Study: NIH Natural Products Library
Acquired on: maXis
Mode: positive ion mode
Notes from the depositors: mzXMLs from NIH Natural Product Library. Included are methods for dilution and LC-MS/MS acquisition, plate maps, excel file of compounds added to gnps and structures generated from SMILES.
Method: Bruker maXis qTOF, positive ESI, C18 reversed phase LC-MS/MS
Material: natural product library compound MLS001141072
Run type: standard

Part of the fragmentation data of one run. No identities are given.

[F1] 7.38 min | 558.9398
top [over 50%]: 133.0818, 169.0721, 177.1344, 184.8915, 216.9165, 227.2076, 270.0073, 274.1669, 328.0636, 472.7568, 474.3506, 483.7645, 555.3707, 557.3847.

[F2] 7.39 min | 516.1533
high [15 to 50%]: 119.0465, 221.1368, 230.1173, 266.1416, 267.1400, 344.1833, 400.2390, 404.2023, 405.2066. top [over 50%]: 175.1086, 202.1210, 248.1280, 249.1270, 456.3094.

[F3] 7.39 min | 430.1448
high [15 to 50%]: 132.0848, 158.9614, 169.0229, 211.0788, 243.7278, 267.8530, 312.2890, 319.1693, 321.1820, 427.3307, 428.3490. top [over 50%]: 226.9555, 311.2950, 318.1655.

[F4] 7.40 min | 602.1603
high [15 to 50%]: 133.0993, 147.0769, 274.1432, 309.1373, 370.2036. top [over 50%]: 228.1417, 229.1225, 246.1443, 275.1453, 292.1570, 482.3223, 486.2944, 542.3449, 543.3458.

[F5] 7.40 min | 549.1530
high [15 to 50%]: 148.1141, 190.0939, 203.1166, 218.1493, 228.0843, 236.1347, 265.0654, 276.1591, 311.2932, 546.4019. top [over 50%]: 225.0764, 437.2115, 489.3105, 490.3236.

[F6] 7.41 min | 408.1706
high [15 to 50%]: 96.1346, 111.0402, 132.0802, 149.0884, 150.0925, 176.1059, 194.1220, 195.1211, 205.0101, 222.1096, 257.0454, 405.2414. top [over 50%]: 148.1126, 204.0953.

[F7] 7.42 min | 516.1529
high [15 to 50%]: 175.1116, 192.1400, 220.1328, 230.1140, 249.1308, 266.1375, 344.1830, 404.2033, 456.3542, 457.3109. top [over 50%]: 174.1276, 202.1200, 248.1257, 456.2999.

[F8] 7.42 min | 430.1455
high [15 to 50%]: 109.1022, 147.1033, 149.0241, 155.0533, 246.1103, 302.2157, 311.2919, 312.2979, 339.3116, 387.1961, 427.3351, 428.3320, 428.3603. top [over 50%]: 318.1677.

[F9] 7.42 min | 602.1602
high [15 to 50%]: 134.8600, 146.0576, 173.0572, 201.1260, 246.1409, 292.1493, 326.0258, 430.2229, 486.2840, 490.2309, 561.3378. top [over 50%]: 228.1364, 274.1430, 542.3416.

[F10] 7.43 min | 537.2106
high [15 to 50%]: 107.9660, 301.2079, 498.0422. top [over 50%]: 217.1096, 276.8125, 341.2906, 369.1759, 369.2142, 371.1979, 468.2789, 497.2430, 534.2469, 534.4908, 535.3213.

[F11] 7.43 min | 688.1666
top [over 50%]: 170.0826, 173.1515, 248.1754, 255.1595, 282.1402, 295.0343, 318.1691, 402.9123, 559.4390, 571.4215, 628.3804, 629.4294, 685.4312, 686.4348.

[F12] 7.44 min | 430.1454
high [15 to 50%]: 167.0744, 217.0712, 238.8332, 304.0623, 312.2967, 318.1603, 370.2053, 386.2836, 417.2395, 427.3047, 428.3446. top [over 50%]: 311.2985, 319.1689, 427.3340.

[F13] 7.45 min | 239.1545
high [15 to 50%]: 114.9218, 125.9515, 131.0822, 140.1411, 223.1331, 224.1362. top [over 50%]: 209.1050.

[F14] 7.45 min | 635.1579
high [15 to 50%]: 125.0396, 283.2553, 353.2137, 496.3127, 553.7565. top [over 50%]: 250.1736, 251.0881, 463.2249, 465.2425, 572.3711, 575.3485, 576.3680, 632.4052, 633.4267.

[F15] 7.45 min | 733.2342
high [15 to 50%]: 133.1043, 193.0918, 217.0843, 233.0807, 279.0873, 297.0955, 449.2207, 490.2988, 620.4203, 674.4513. top [over 50%]: 207.1003, 561.3471, 673.4618, 730.5067.

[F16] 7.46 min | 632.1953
high [15 to 50%]: 158.9886, 159.0798, 187.0774, 195.1817, 205.0894, 209.0445, 251.0898, 343.2048, 350.9543. top [over 50%]: 233.0759, 301.2149, 463.2229, 521.2896, 575.3599.

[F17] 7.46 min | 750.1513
low [up to 4%]: 654.3182. mid [4 to 15%]: 269.0942, 333.0699, 631.4205, 653.3146, 694.3542, 696.3505, 713.3834. high [15 to 50%]: 693.3453, 695.3461, 712.3809. top [over 50%]: 709.3769, 710.3770, 711.3773.

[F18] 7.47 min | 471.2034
top [over 50%]: 116.0536, 128.1480, 145.0994, 153.0510, 172.1156, 184.8859, 217.1068, 250.0549, 265.9505, 286.0142, 291.2009, 329.1925, 417.2565, 469.5333.

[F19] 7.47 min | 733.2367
top [over 50%]: 101.9353, 184.8924, 221.0691, 231.1029, 279.0901, 367.2169, 410.1881, 614.4077, 673.3763, 673.4642, 674.4567, 729.4647, 730.0319, 730.5224.

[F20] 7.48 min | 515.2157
top [over 50%]: 137.1277, 143.0115, 153.0475, 159.2098, 184.8902, 203.0993, 266.1421, 326.7882, 336.8050, 338.0919, 343.1280, 371.1674, 439.2071, 513.2319.

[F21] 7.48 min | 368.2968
top [over 50%]: 119.0855, 130.1657, 133.1022, 158.1568, 163.8948, 239.2336, 282.2617, 298.1158, 312.3244, 321.1389, 324.3175, 325.3327, 336.1296, 366.1307.

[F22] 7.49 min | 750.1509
low [up to 4%]: 487.1821, 489.1906, 632.4335. mid [4 to 15%]: 631.4323, 653.3123, 694.3484, 695.3483, 696.3499, 713.3755. high [15 to 50%]: 693.3475, 711.3817, 712.3791. top [over 50%]: 709.3782, 710.3821.

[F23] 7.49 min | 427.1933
top [over 50%]: 163.1545, 191.1658, 278.2787, 311.2891, 312.2881, 316.2894, 329.1028, 345.7401, 349.1570, 373.0071, 389.2873, 424.4516, 425.2434, 425.2803.

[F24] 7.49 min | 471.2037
high [15 to 50%]: 327.2244. top [over 50%]: 116.0506, 172.1137, 173.1833, 184.8903, 189.1650, 195.9284, 197.9814, 315.1577, 318.0155, 361.1594, 362.1738, 404.1927, 454.2002.

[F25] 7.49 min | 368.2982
high [15 to 50%]: 258.0295, 284.9991. top [over 50%]: 142.1562, 158.1571, 205.8690, 256.2677, 289.1537, 310.3005, 312.3162, 313.3265, 317.2529, 324.3199, 324.9062, 351.1831.

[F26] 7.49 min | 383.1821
high [15 to 50%]: 381.1154. top [over 50%]: 107.0870, 107.9724, 211.0906, 268.1823, 290.2207, 313.1962, 314.2044, 315.7798.

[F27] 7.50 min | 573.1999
top [over 50%]: 107.9600, 155.0710, 157.0976, 215.1292, 284.2570, 304.1606, 317.1993, 320.8649, 372.1504, 385.1006, 409.3549, 443.0583, 570.5246, 571.3118.

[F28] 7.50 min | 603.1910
top [over 50%]: 158.9666, 160.1205, 195.1102, 209.1086, 223.1369, 255.0901, 284.8143, 292.1533, 302.1299, 325.2121, 356.8189, 371.2985, 521.3989, 543.3769.

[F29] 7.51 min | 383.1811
high [15 to 50%]: 164.2141. top [over 50%]: 130.0798, 134.0251, 143.0001, 147.1159, 156.9457, 255.1668, 263.2481, 307.6945, 324.3294.

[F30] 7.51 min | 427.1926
high [15 to 50%]: 162.2129, 334.7128, 425.3444. top [over 50%]: 158.9518, 159.9924, 171.0164, 173.0108, 182.1068, 219.2418, 309.2921, 311.2865, 319.3058, 351.0345.
